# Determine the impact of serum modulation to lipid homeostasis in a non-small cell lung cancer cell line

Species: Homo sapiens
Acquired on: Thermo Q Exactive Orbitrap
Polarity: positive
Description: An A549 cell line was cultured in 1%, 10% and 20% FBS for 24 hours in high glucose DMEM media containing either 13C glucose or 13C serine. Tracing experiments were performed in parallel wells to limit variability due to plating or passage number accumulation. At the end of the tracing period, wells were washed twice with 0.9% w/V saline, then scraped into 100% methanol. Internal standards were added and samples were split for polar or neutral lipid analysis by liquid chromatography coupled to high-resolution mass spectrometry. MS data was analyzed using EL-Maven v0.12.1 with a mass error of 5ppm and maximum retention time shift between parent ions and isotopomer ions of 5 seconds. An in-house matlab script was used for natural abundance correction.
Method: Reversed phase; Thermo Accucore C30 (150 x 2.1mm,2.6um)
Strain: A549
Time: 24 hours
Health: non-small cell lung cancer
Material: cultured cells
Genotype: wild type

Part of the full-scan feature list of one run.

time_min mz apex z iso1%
20.95 878.699 1.5e5 - -
20.95 634.631 1.4e5 - -
20.95 656.654 1.3e5 - -
20.95 789.616 1.1e5 - -
20.95 633.629 1.1e5 - -
20.95 660.668 1.1e5 - -
20.95 240.232 1.0e5 - -
20.96 648.628 5.5e5 1 51
20.96 841.695 3.2e5 1 47
20.96 652.641 3.2e5 1 45
20.96 832.756 2.4e5 - -
20.96 630.618 2.3e5 1 49
20.96 895.640 1.7e5 1 63
20.96 632.624 1.6e5 - -
20.96 674.623 1.1e5 - -
20.97 778.801 2.6e5 - -
20.97 845.708 2.2e5 - -
20.97 348.201 1.5e5 - -
20.97 854.713 1.4e5 - -
20.97 541.291 1.1e5 - -
20.98 802.634 2.6e5 1 66
20.98 926.730 1.5e5 - -
20.98 897.711 1.4e5 - -
20.98 637.624 1.3e5 - -
20.98 902.730 1.1e5 - -
20.98 906.672 1.1e5 1 68
20.98 922.661 1.0e5 - -
20.99 806.645 1.1e5 - -
21.00 779.804 1.4e5 - -
21.00 898.714 1.3e5 - -
21.02 509.475 6.3e5 - -
21.02 534.544 1.8e5 - -
21.02 591.564 1.3e5 - -
21.03 526.501 2.7e5 - -
21.03 661.538 1.2e5 - -
21.03 624.629 1.1e5 - -
21.04 656.582 8.6e5 1 35
21.04 768.671 3.5e5 1 56
21.07 533.541 4.6e5 - -
21.07 823.678 2.1e5 1 41
21.10 822.674 3.3e5 - -
21.10 748.790 2.8e5 1 56
21.10 495.459 1.2e5 - -
21.11 1026.292 2.7e5 2 201
21.12 670.653 2.2e5 1 40
21.12 678.680 1.3e5 - -
21.12 676.673 1.1e5 - -
21.13 666.639 4.2e5 1 43
21.13 283.263 1.9e5 - -
21.13 688.621 1.4e5 1 45
21.13 674.666 1.3e5 - -
21.13 618.618 1.1e5 - -
21.14 561.486 1.7e5 1 41
21.15 556.530 6.9e5 1 35
21.15 636.629 2.8e5 1 46
21.15 638.636 1.5e5 - -
21.15 621.628 1.4e5 1 55
21.15 908.790 1.1e5 - -
21.16 1142.367 1.5e5 - -
21.16 369.351 1.1e5 - -
21.17 1143.368 1.8e5 1 98
21.18 510.478 2.0e5 - -
21.20 812.698 5.4e5 1 35
21.20 817.654 2.3e5 1 61
21.20 355.368 1.1e5 - -
21.23 1063.302 2.7e5 2 186
21.24 856.724 1.4e5 - -
21.26 634.650 1.3e5 1 42
21.28 517.509 1.9e5 1 40
21.29 689.569 1.5e5 - -
21.29 551.483 1.2e5 - -
21.30 647.559 5.3e5 1 53
21.30 607.566 5.1e5 1 31
21.30 587.585 1.5e5 1 37
21.31 684.614 8.9e5 1 40
21.31 341.305 2.6e5 1 23
21.31 671.628 1.5e5 1 48
21.31 645.613 1.2e5 - -
21.32 678.666 1.2e5 - -
21.33 586.577 1.5e5 - -
21.33 676.661 1.3e5 - -
21.33 572.523 1.1e5 - -
21.35 608.635 1.2e5 - -
21.36 829.716 5.0e5 - -
21.37 1100.811 4.5e5 2 160
21.39 1100.311 2.1e5 - -
21.39 1216.386 1.3e5 1 93
21.39 269.190 1.2e5 - -
21.40 830.719 2.4e5 - -
21.43 831.723 2.0e5 1 42
21.44 830.664 3.8e5 1 56
21.45 658.671 8.5e5 1 42
21.45 662.685 7.8e5 1 38
21.45 636.646 4.0e5 1 47
21.45 680.653 3.2e5 1 52
21.45 640.660 3.1e5 1 46
21.45 638.653 2.9e5 1 43
21.45 684.666 2.6e5 1 44
21.45 644.673 2.3e5 1 50
21.45 668.705 2.1e5 1 39
21.45 833.673 2.0e5 1 76
21.45 688.680 1.4e5 - -
21.46 632.634 7.6e5 1 46
21.46 672.626 6.4e5 1 48
21.46 676.640 4.6e5 1 46
21.46 666.698 3.2e5 1 39
21.46 648.686 1.4e5 - -
21.47 820.848 1.6e5 1 60
21.47 630.331 1.5e5 - -
21.48 606.601 1.1e5 - -
21.50 1137.320 2.0e5 2 201
21.51 523.490 1.1e5 - -
21.52 605.597 2.3e5 - -
21.52 737.572 2.1e5 1 48
21.53 732.616 8.8e5 1 44
21.55 744.653 5.0e5 1 52
21.55 737.551 4.4e5 1 42
21.56 716.622 2.9e5 1 46
21.57 702.593 2.5e5 1 37
21.57 554.550 1.1e5 - -
21.58 1290.402 1.2e5 1 97
21.61 901.736 3.3e5 - -
21.61 898.726 3.1e5 - -
21.62 796.702 4.2e5 1 46
21.64 1174.829 4.1e5 2 157
21.64 903.743 3.1e5 1 52
21.64 790.837 2.2e5 1 66
21.64 801.658 1.0e5 - -
21.65 902.739 2.4e5 - -
21.65 900.732 1.9e5 - -
21.65 1174.329 1.7e5 - -
21.66 899.729 2.1e5 - -
21.66 555.536 1.0e5 - -
21.67 652.661 1.4e5 1 52
21.72 554.533 2.7e5 - -
21.72 905.749 1.7e5 - -
21.74 531.525 1.9e5 - -
21.74 1211.337 1.3e5 - -
21.75 844.734 2.0e5 - -
21.76 1211.839 3.1e5 2 184
21.76 505.496 1.3e5 - -
21.77 830.699 2.0e5 - -
21.77 878.730 1.7e5 - -
21.77 538.509 1.7e5 - -
21.77 664.660 1.4e5 1 60
21.78 843.731 3.7e5 - -
21.78 879.733 2.1e5 - -
21.78 845.738 1.3e5 - -
21.81 877.727 3.0e5 - -
21.81 881.741 1.3e5 - -
21.82 876.723 2.3e5 - -
21.83 537.506 4.8e5 - -
21.84 283.263 1.5e5 - -
21.84 872.710 3.0e5 - -
21.84 725.675 1.4e5 1 58
21.85 589.517 3.6e5 1 42
21.85 311.294 2.2e5 - -
21.86 561.573 2.7e5 - -
21.86 874.717 1.5e5 - -
21.87 875.720 3.7e5 - -
21.87 1248.848 2.9e5 2 168
21.87 369.351 1.3e5 - -
21.87 880.738 1.3e5 - -
21.88 1248.347 1.1e5 - -
21.90 969.764 7.2e5 1 69
21.90 562.577 1.2e5 - -
21.91 943.748 2.6e5 1 67
21.91 717.600 1.3e5 1 56
21.92 712.644 8.6e5 1 41
21.92 966.754 2.1e5 1 73
21.92 949.768 1.0e5 1 63
21.93 925.736 1.2e5 1 84
21.96 902.800 1.6e5 - -
21.97 904.806 1.6e5 1 89
21.97 894.773 1.1e5 - -
21.98 887.689 2.7e5 1 71
21.98 899.789 1.8e5 - -
21.98 907.817 1.1e5 1 85
21.99 636.665 2.2e5 1 38
21.99 900.792 1.7e5 1 88
21.99 897.784 1.4e5 - -
21.99 898.786 1.4e5 - -
21.99 895.777 1.3e5 - -
22.00 995.779 3.2e5 1 78
22.00 903.802 1.4e5 - -
22.00 896.780 1.4e5 - -
22.01 842.725 1.8e5 - -
22.03 600.556 1.1e5 - -
22.03 858.694 1.0e5 1 62
22.10 545.540 1.4e5 - -
22.11 942.754 1.6e5 1 89
22.12 1322.368 1.1e5 2 210
22.13 949.776 1.6e5 1 59
22.14 945.764 5.2e5 1 63
22.14 919.747 1.3e5 - -
22.15 968.769 2.2e5 - -
22.15 397.237 1.0e5 - -
22.17 971.780 7.7e5 1 64
22.17 486.456 5.3e5 1 29
22.17 778.636 5.3e5 1 42
